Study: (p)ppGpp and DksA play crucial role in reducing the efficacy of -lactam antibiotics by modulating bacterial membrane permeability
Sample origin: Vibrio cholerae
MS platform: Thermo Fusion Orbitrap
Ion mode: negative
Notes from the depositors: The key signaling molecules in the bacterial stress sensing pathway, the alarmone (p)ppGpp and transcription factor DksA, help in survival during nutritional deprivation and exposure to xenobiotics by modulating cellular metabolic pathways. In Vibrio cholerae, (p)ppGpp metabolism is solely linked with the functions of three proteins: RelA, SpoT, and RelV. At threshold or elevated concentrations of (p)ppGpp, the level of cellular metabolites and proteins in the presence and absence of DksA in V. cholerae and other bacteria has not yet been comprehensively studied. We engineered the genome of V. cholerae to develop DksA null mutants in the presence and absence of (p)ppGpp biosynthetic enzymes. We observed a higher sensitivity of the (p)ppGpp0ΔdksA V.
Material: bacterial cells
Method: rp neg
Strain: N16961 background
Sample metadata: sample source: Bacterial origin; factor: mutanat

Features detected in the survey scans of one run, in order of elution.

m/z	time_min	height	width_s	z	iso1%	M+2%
159.9863	6.10	3.5e3	21	-	-	-
271.9294	6.10	2.6e3	20	-	-	-
162.8390	6.13	3.3e4	142	-	-	-
155.0348	6.13	4.2e3	18	-	-	-
151.0399	6.13	3.9e3	14	-	-	-
113.9260	6.13	3.9e3	41	-	-	-
128.8779	6.13	3.6e3	19	-	-	-
160.8437	6.13	3.5e3	21	-	-	-
161.8497	6.13	3.4e3	16	-	-	-
112.0038	6.13	2.8e3	14	-	-	-
143.0712	6.16	1.2e4	300	-	-	-
280.9385	6.16	6.8e3	128	-	-	-
146.9828	6.16	5.5e3	37	-	-	-
320.9039	6.16	4.6e3	35	-	-	-
233.8611	6.16	4.5e3	18	-	-	-
91.2349	6.19	6.8e3	25	-	-	-
169.0869	6.19	3.6e3	53	-	-	-
85.0293	6.19	3.4e3	16	-	-	-
525.1283	6.19	3.0e3	12	-	-	-
91.0115	6.22	1.2e4	43	-	-	-
201.0768	6.22	7.7e3	21	-	-	-
272.9807	6.22	4.4e3	21	-	-	-
122.8940	6.22	3.9e3	19	-	-	-
191.8550	6.22	3.7e3	44	-	-	-
598.1610	6.25	2.9e4	9	-	-	-
91.0141	6.25	1.4e4	23	-	-	-
136.8630	6.25	9.5e3	58	-	-	-
267.0100	6.25	4.1e3	18	-	-	-
92.0097	6.25	3.5e3	12	-	-	-
297.9008	6.25	3.2e3	23	-	-	-
167.8366	6.28	6.1e3	75	-	-	-
205.9359	6.28	5.2e3	23	-	-	-
284.9249	6.28	4.3e3	12	-	-	-
250.9950	6.28	4.3e3	37	-	-	-
187.8735	6.28	3.7e3	35	-	-	-
342.8967	6.28	2.6e3	19	-	-	-
90.9933	6.31	2.1e4	9	-	-	-
135.0311	6.31	5.5e3	106	-	-	-
174.8282	6.31	4.2e3	25	-	-	-
218.9344	6.31	3.6e3	14	-	-	-
186.9295	6.31	2.5e3	12	-	-	-
90.9953	6.34	1.1e4	14	-	-	-
172.0978	6.34	5.1e3	32	-	-	-
143.9353	6.34	4.5e3	64	-	-	-
111.0086	6.34	3.5e3	25	-	-	-
271.8351	6.34	3.2e3	23	-	-	-
91.0138	6.37	1.2e4	14	-	-	-
250.1450	6.37	4.8e3	82	-	-	-
201.1133	6.37	4.4e3	28	-	-	-
91.0543	6.37	3.3e3	50	-	-	-
377.0055	6.37	2.9e3	9	-	-	-
100.0038	6.40	6.0e3	356	-	-	-
218.9635	6.40	3.8e3	12	-	-	-
155.0712	6.43	5.9e3	220	-	-	-
90.9526	6.43	4.6e3	103	-	-	-
150.9987	6.43	3.3e3	18	-	-	-
435.8939	6.43	2.7e3	11	-	-	-
485.8872	6.46	4.5e3	62	-	-	-
508.8768	6.46	4.3e3	23	-	-	-
198.9364	6.46	3.9e3	35	-	-	-
330.8993	6.46	3.4e3	67	-	-	-
213.0769	6.46	3.4e3	12	-	-	-
186.9823	6.46	3.0e3	25	-	-	-
242.8876	6.46	3.0e3	12	-	-	-
402.8701	6.46	2.7e3	16	-	-	-
173.0030	6.46	2.5e3	12	-	-	-
663.3039	6.49	1.0e4	11	-	-	-
511.8531	6.49	6.0e3	115	-	-	-
233.8612	6.49	4.6e3	39	-	-	-
456.8616	6.49	4.5e3	37	-	-	-
127.0763	6.49	3.7e3	18	-	-	-
235.9088	6.49	3.5e3	14	-	-	-
150.9468	6.49	3.1e3	12	-	-	-
383.8652	6.49	2.8e3	21	-	-	-
96.9599	6.52	2.7e4	67	-	-	-
90.9931	6.52	1.4e4	16	-	-	-
272.9122	6.52	6.0e3	34	-	-	-
401.8526	6.52	5.8e3	128	-	-	-
584.1742	6.52	3.6e3	19	-	-	-
113.9261	6.52	3.4e3	12	-	-	-
102.0195	6.55	2.7e4	168	-	-	-
152.9784	6.55	1.9e4	213	-	-	-
498.9162	6.55	4.4e3	23	-	-	-
365.8886	6.55	4.3e3	39	-	-	-
243.9470	6.55	4.3e3	39	-	-	-
589.8425	6.55	4.2e3	28	-	-	-
164.9474	6.55	3.4e3	25	-	-	-
388.8740	6.55	3.4e3	14	-	-	-
275.9188	6.55	2.8e3	11	-	-	-
281.8540	6.58	4.3e3	25	-	-	-
226.9093	6.58	4.1e3	53	-	-	-
218.9824	6.58	3.8e3	12	-	-	-
528.8433	6.58	3.8e3	48	-	-	-
329.8493	6.58	2.9e3	21	-	-	-
320.8645	6.58	2.7e3	12	-	-	-
91.0143	6.61	1.7e4	39	-	-	-
153.0192	6.61	7.2e3	9	-	-	-
232.9351	6.61	4.0e3	66	-	-	-
163.0400	6.64	1.2e4	21	-	-	-
524.8490	6.64	3.8e3	18	-	-	-
606.0745	6.64	3.8e3	25	-	-	-
299.0161	6.64	3.3e3	28	-	-	-
247.8903	6.64	2.8e3	12	-	-	-
164.0352	6.64	2.5e3	11	-	-	-
159.9818	6.66	2.8e3	27	-	-	-
199.0976	6.69	7.4e3	41	-	-	-
139.0399	6.69	5.0e3	11	-	-	-
424.9118	6.69	4.5e3	14	-	-	-
174.8284	6.69	3.9e3	34	-	-	-
384.9944	6.69	3.6e3	19	-	-	-
262.9119	6.69	3.6e3	41	-	-	-
428.8718	6.69	2.8e3	18	-	-	-
243.1715	6.72	2.9e4	5	-	-	-
192.9288	6.72	2.0e4	252	-	-	-
349.9123	6.72	5.7e3	113	-	-	-
90.7736	6.72	4.1e3	11	-	-	-
73.0293	6.72	4.1e3	30	-	-	-
385.8737	6.72	3.5e3	32	-	-	-
140.0352	6.72	3.4e3	11	-	-	-
159.0662	6.75	3.1e4	12	-	-	-
141.0556	6.75	2.3e4	23	-	-	-
238.9371	6.75	6.3e3	234	-	-	-
444.8912	6.75	4.9e3	39	-	-	-
289.9344	6.75	4.0e3	14	-	-	-
203.8863	6.75	3.4e3	19	-	-	-
354.9095	6.75	2.6e3	12	-	-	-
162.9398	6.78	5.5e3	119	-	-	-
256.8934	6.78	4.9e3	30	-	-	-
548.8740	6.78	4.5e3	12	-	-	-
218.9344	6.78	2.8e3	16	-	-	-
231.9436	6.81	1.4e4	225	-	-	-
387.8767	6.81	4.6e3	44	-	-	-
200.0631	6.81	4.3e3	9	-	-	-
413.8815	6.81	3.4e3	39	-	-	-
456.8787	6.81	3.0e3	16	-	-	-
91.2350	6.84	8.8e3	14	-	-	-
113.0606	6.84	7.1e3	48	-	-	-
388.8742	6.84	4.5e3	14	-	-	-
402.8701	6.84	4.0e3	7	-	-	-
111.0086	6.84	3.3e3	14	-	-	-
199.8870	6.84	3.0e3	19	-	-	-
152.0352	6.87	3.8e3	16	-	-	-
177.0404	6.87	3.2e3	30	-	-	-
238.9949	6.87	2.9e3	12	-	-	-
269.8379	6.87	2.7e3	34	-	-	-
157.0505	6.90	1.4e4	81	-	-	-
438.8741	6.90	4.4e3	58	-	-	-
416.8470	6.90	4.4e3	51	-	-	-
398.8867	6.90	3.9e3	7	-	-	-
183.9144	6.90	3.9e3	19	-	-	-
224.9088	6.90	3.8e3	27	-	-	-
154.0144	6.93	1.8e4	27	-	-	-
598.8543	6.93	5.5e3	131	-	-	-
68.9955	6.93	4.4e3	43	-	-	-
498.9161	6.93	4.0e3	18	-	-	-
229.9373	6.93	3.8e3	19	-	-	-
223.8396	6.93	3.4e3	19	-	-	-
270.9711	6.93	3.2e3	14	-	-	-
301.1408	6.96	2.4e4	5	-	-	-
299.9239	6.96	2.8e3	11	-	-	-
125.0243	6.96	2.6e3	14	-	-	-
112.9991	6.99	1.6e4	137	-	-	-
213.0769	6.99	7.4e3	14	-	-	-
322.8931	6.99	4.8e3	18	-	-	-
78.9588	6.99	4.1e3	44	-	-	-
155.0349	6.99	3.9e3	14	-	-	-
222.9501	6.99	3.8e3	78	-	-	-
292.0063	6.99	3.7e3	14	-	-	-
201.1132	6.99	3.4e3	12	-	-	-
218.9634	6.99	3.1e3	9	-	-	-
176.9603	7.02	5.9e3	44	-	-	-
147.9700	7.02	5.3e3	99	-	-	-
367.9186	7.02	4.9e3	25	-	-	-
140.0351	7.02	4.7e3	11	-	-	-
644.8512	7.02	3.6e3	11	-	-	-
107.9936	7.02	3.0e3	32	-	-	-
407.8710	7.02	2.8e3	11	-	-	-
178.9489	7.05	1.0e4	181	-	-	-
479.8690	7.05	6.3e3	108	-	-	-
284.9248	7.05	5.9e3	18	-	-	-
524.8492	7.05	3.8e3	18	-	-	-
299.9311	7.05	3.7e3	19	-	-	-
216.8771	7.05	3.1e3	11	-	-	-
352.9880	7.05	3.1e3	14	-	-	-
197.9632	7.08	2.7e4	87	-	-	-
165.0192	7.08	2.7e4	14	-	-	-
162.9987	7.08	9.0e3	145	-	-	-
320.8865	7.08	6.4e3	261	-	-	-
461.8815	7.08	3.8e3	11	-	-	-
224.9214	7.08	3.4e3	14	-	-	-
173.1182	7.11	6.2e3	124	-	-	-
201.8892	7.11	4.4e3	9	-	-	-
267.0100	7.11	3.4e3	25	-	-	-
375.1312	7.14	3.4e4	5	-	-	-
90.9954	7.14	1.0e4	23	-	-	-
547.8567	7.14	4.8e3	76	-	-	-
126.9791	7.14	4.5e3	44	-	-	-
181.0717	7.14	4.3e3	16	-	-	-
146.0457	7.14	4.3e3	11	-	-	-
617.2261	7.14	3.7e3	44	-	-	-
146.9439	7.14	3.2e3	14	-	-	-
197.9024	7.14	3.2e3	12	-	-	-
207.0122	7.17	2.8e4	11	-	-	-
401.2408	7.17	2.1e4	7	-	-	-
212.9792	7.17	1.2e4	90	-	-	-
184.9159	7.17	6.3e3	48	-	-	-
100.0038	7.17	4.2e3	51	-	-	-
85.0293	7.17	4.1e3	16	-	-	-
457.8797	7.17	2.8e3	19	-	-	-
91.0139	7.20	1.5e4	35	-	-	-
316.1667	7.20	7.3e3	7	-	-	-
640.8395	7.20	4.3e3	39	-	-	-
181.9764	7.20	3.8e3	18	-	-	-
135.0450	7.23	4.3e3	11	-	-	-
151.0399	7.23	3.8e3	14	-	-	-
248.8872	7.23	3.4e3	16	-	-	-
172.0979	7.26	2.3e4	7	-	-	-
168.9893	7.26	2.3e4	108	-	-	-
215.0925	7.26	5.7e3	27	-	-	-
150.9987	7.26	4.4e3	16	-	-	-
169.0869	7.26	4.2e3	74	-	-	-
117.9189	7.26	3.9e3	39	-	-	-
172.9412	7.26	3.5e3	16	-	-	-
254.9393	7.26	2.8e3	11	-	-	-
91.2347	7.28	6.5e3	28	-	-	-
150.9467	7.28	5.5e3	7	-	-	-
553.8748	7.28	5.3e3	27	-	-	-
115.0147	7.28	3.8e3	35	-	-	-
143.9354	7.28	3.3e3	7	-	-	-
289.9343	7.28	2.9e3	9	-	-	-
167.0349	7.31	1.0e4	12	-	-	-
210.9498	7.31	5.3e3	19	-	-	-
149.0242	7.31	5.0e3	97	-	-	-
143.1076	7.31	4.4e3	106	-	-	-
195.0050	7.31	3.8e3	11	-	-	-
152.9968	7.31	3.5e3	11	-	-	-
187.0612	7.34	6.7e3	11	-	-	-
267.0100	7.34	6.1e3	51	-	-	-
68.9955	7.34	4.7e3	14	-	-	-
525.8668	7.34	3.7e3	30	-	-	-
159.9818	7.34	3.6e3	19	-	-	-
356.9235	7.34	2.9e3	9	-	-	-
121.9439	7.37	3.0e4	96	-	-	-
282.9410	7.37	9.2e3	138	-	-	-
392.8687	7.37	5.7e3	27	-	-	-
218.9344	7.37	4.0e3	12	-	-	-
136.0402	7.37	3.7e3	12	-	-	-
218.9823	7.37	3.5e3	19	-	-	-
128.8779	7.37	2.9e3	14	-	-	-
90.9958	7.40	1.2e4	32	-	-	-
411.8814	7.40	1.0e4	238	-	-	-
204.9567	7.40	9.9e3	110	-	-	-
154.9327	7.40	6.5e3	92	-	-	-
884.5109	7.40	6.0e3	7	-	-	-
201.8893	7.40	4.3e3	18	-	-	-
233.8611	7.40	4.1e3	28	-	-	-
127.0763	7.40	4.0e3	14	-	-	-
269.2124	7.40	3.7e3	21	-	-	-
524.8493	7.40	3.6e3	19	-	-	-
201.0768	7.40	3.2e3	14	-	-	-
599.8713	7.43	1.0e4	112	-	-	-
342.8967	7.43	3.4e3	23	-	-	-
226.9093	7.43	3.3e3	12	-	-	-
186.1135	7.46	2.0e4	5	-	-	-
485.8871	7.46	6.0e3	25	-	-	-
245.8932	7.46	4.7e3	9	-	-	-
140.0351	7.46	3.2e3	14	-	-	-
248.9993	7.49	4.9e3	18	-	-	-
234.9836	7.49	4.2e3	12	-	-	-
90.9930	7.55	1.6e4	11	-	-	-
146.9829	7.55	4.7e3	37	-	-	-
383.8653	7.55	4.1e3	41	-	-	-
306.9244	7.55	3.1e3	23	-	-	-
179.0349	7.58	9.3e3	18	-	-	-
173.5508	7.58	5.8e3	18	-	-	-
174.8288	7.58	5.5e3	14	-	-	-
200.9980	7.58	4.8e3	122	-	-	-
507.8758	7.58	4.4e3	39	-	-	-
515.9064	7.58	4.2e3	25	-	-	-
387.8769	7.58	4.0e3	14	-	-	-
492.8991	7.58	3.4e3	23	-	-	-
154.9741	7.61	2.6e4	172	-	-	-
317.8925	7.61	8.9e3	82	-	-	-
198.9227	7.61	6.7e3	83	-	-	-
222.9836	7.61	5.4e3	23	-	-	-
152.9967	7.61	4.3e3	12	-	-	-
90.9526	7.61	3.3e3	16	-	-	-
131.9799	7.61	3.3e3	27	-	-	-
229.1559	7.64	1.8e4	5	-	-	-
208.9366	7.64	1.5e4	208	-	-	-
188.9980	7.64	1.1e4	82	-	-	-
181.9174	7.64	1.1e4	115	-	-	-
408.8872	7.64	6.7e3	78	-	-	-
667.8587	7.64	5.1e3	62	-	-	-
449.8556	7.64	4.4e3	28	-	-	-
227.9668	7.67	5.3e3	133	-	-	-
91.2349	7.67	4.8e3	46	-	-	-
146.9874	7.67	4.1e3	21	-	-	-
285.0006	7.70	1.1e4	46	-	-	-
229.0104	7.70	6.3e3	27	-	-	-
164.0352	7.70	5.4e3	7	-	-	-
118.9924	7.70	5.1e3	167	-	-	-
346.9974	7.70	4.6e3	11	-	-	-
147.0297	7.70	4.4e3	21	-	-	-
622.8785	7.70	3.2e3	12	-	-	-
233.1548	7.73	1.4e4	388	-	-	-
147.9628	7.73	1.2e4	275	-	-	-
233.0022	7.73	7.9e3	27	-	-	-
321.9045	7.73	5.0e3	19	-	-	-
252.9942	7.73	4.2e3	19	-	-	-
512.8789	7.73	3.9e3	18	-	-	-
143.1076	7.73	3.9e3	23	-	-	-
90.9928	7.76	1.5e4	27	-	-	-
219.0307	7.76	1.4e4	11	-	-	-
144.0453	7.76	7.4e3	7	-	-	-
162.9398	7.76	5.1e3	44	-	-	-
644.8515	7.76	4.8e3	28	-	-	-
453.9266	7.76	4.3e3	14	-	-	-
127.0011	7.76	4.2e3	23	-	-	-
183.9145	7.76	3.6e3	21	-	-	-
182.9886	7.79	3.4e4	64	-	-	-
228.9941	7.79	1.4e4	46	-	-	-
204.9246	7.79	7.4e3	136	-	-	-
260.0046	7.79	6.8e3	67	-	-	-
135.0310	7.79	5.7e3	19	-	-	-
245.9889	7.79	5.5e3	32	-	-	-
176.9603	7.79	5.2e3	39	-	-	-
252.9742	7.79	3.9e3	14	-	-	-
91.0545	7.79	3.3e3	11	-	-	-
138.0195	7.82	3.3e4	9	-	-	-
514.3250	7.82	2.1e4	5	-	-	-
245.9844	7.82	5.8e3	51	-	-	-
290.9712	7.82	4.9e3	11	-	-	-
387.8770	7.82	4.7e3	18	-	-	-
157.0869	7.85	1.1e4	64	-	-	-
214.9943	7.85	8.6e3	55	-	-	-
182.8966	7.85	5.3e3	11	-	-	-
239.9875	7.85	4.5e3	50	-	-	-
366.8750	7.85	4.2e3	21	-	-	-
186.9823	7.85	3.8e3	20	-	-	-
250.1450	7.85	3.4e3	48	-	-	-
215.0926	7.85	3.4e3	18	-	-	-
166.9243	7.88	1.0e4	202	-	-	-
438.8742	7.88	4.7e3	32	-	-	-
233.8612	7.88	4.5e3	12	-	-	-
127.0763	7.90	1.3e4	12	-	-	-
284.9805	7.90	6.9e3	27	-	-	-
276.9240	7.90	6.5e3	151	-	-	-
178.9937	7.90	5.4e3	74	-	-	-
195.8552	7.90	4.1e3	20	-	-	-
277.9908	7.90	4.1e3	19	-	-	-
201.1133	7.90	4.0e3	55	-	-	-
197.0818	7.90	3.3e3	14	-	-	-
199.0000	7.93	1.5e4	28	-	-	-
168.0301	7.93	1.2e4	12	-	-	-
191.0137	7.93	9.4e3	115	-	-	-
214.9534	7.93	7.3e3	137	-	-	-
142.9960	7.93	5.2e3	32	-	-	-
103.0035	7.93	4.9e3	18	-	-	-
129.9362	7.93	4.4e3	27	-	-	-
168.9915	7.93	3.2e3	14	-	-	-
243.9470	7.96	6.1e3	51	-	-	-
336.0127	7.96	5.0e3	11	-	-	-
640.8398	7.96	4.9e3	12	-	-	-
269.1033	7.99	2.6e4	7	-	-	-
175.9687	7.99	1.8e4	254	-	-	-
224.9991	7.99	8.4e3	55	-	-	-
91.0147	7.99	7.0e3	16	-	-	-
212.9982	7.99	5.1e3	16	-	-	-
424.9116	7.99	5.1e3	66	-	-	-
218.9344	7.99	4.2e3	12	-	-	-
164.9272	8.02	3.0e4	293	-	-	-
531.8837	8.02	1.5e4	130	-	-	-
185.0819	8.02	1.1e4	186	-	-	-
304.9141	8.02	1.1e4	108	-	-	-
91.0114	8.02	1.1e4	58	-	-	-
554.8909	8.02	8.9e3	53	-	-	-
299.0162	8.02	5.7e3	64	-	-	-
468.8969	8.02	5.7e3	147	-	-	-
342.8967	8.02	5.2e3	14	-	-	-
369.9025	8.02	5.1e3	20	-	-	-
223.0200	8.05	2.0e4	43	-	-	-
221.0043	8.05	1.2e4	67	-	-	-
217.1082	8.05	1.1e4	14	-	-	-
192.9589	8.05	7.0e3	188	-	-	-
241.1083	8.05	6.0e3	7	-	-	-
248.8872	8.05	5.6e3	37	-	-	-
644.8511	8.05	4.6e3	14	-	-	-
216.9930	8.08	1.5e4	14	-	-	-
152.9967	8.08	1.3e4	20	-	-	-
289.0120	8.08	1.2e4	66	-	-	-
242.9898	8.08	9.6e3	23	-	-	-
412.8990	8.08	9.2e3	115	-	-	-
193.0093	8.08	8.4e3	34	-	-	-
172.9579	8.08	7.7e3	62	-	-	-
343.9789	8.08	6.3e3	46	-	-	-
230.9000	8.08	6.0e3	73	-	-	-
476.8746	8.08	5.8e3	89	-	-	-
169.0870	8.08	5.6e3	30	-	-	-
646.8566	8.08	5.5e3	25	-	-	-
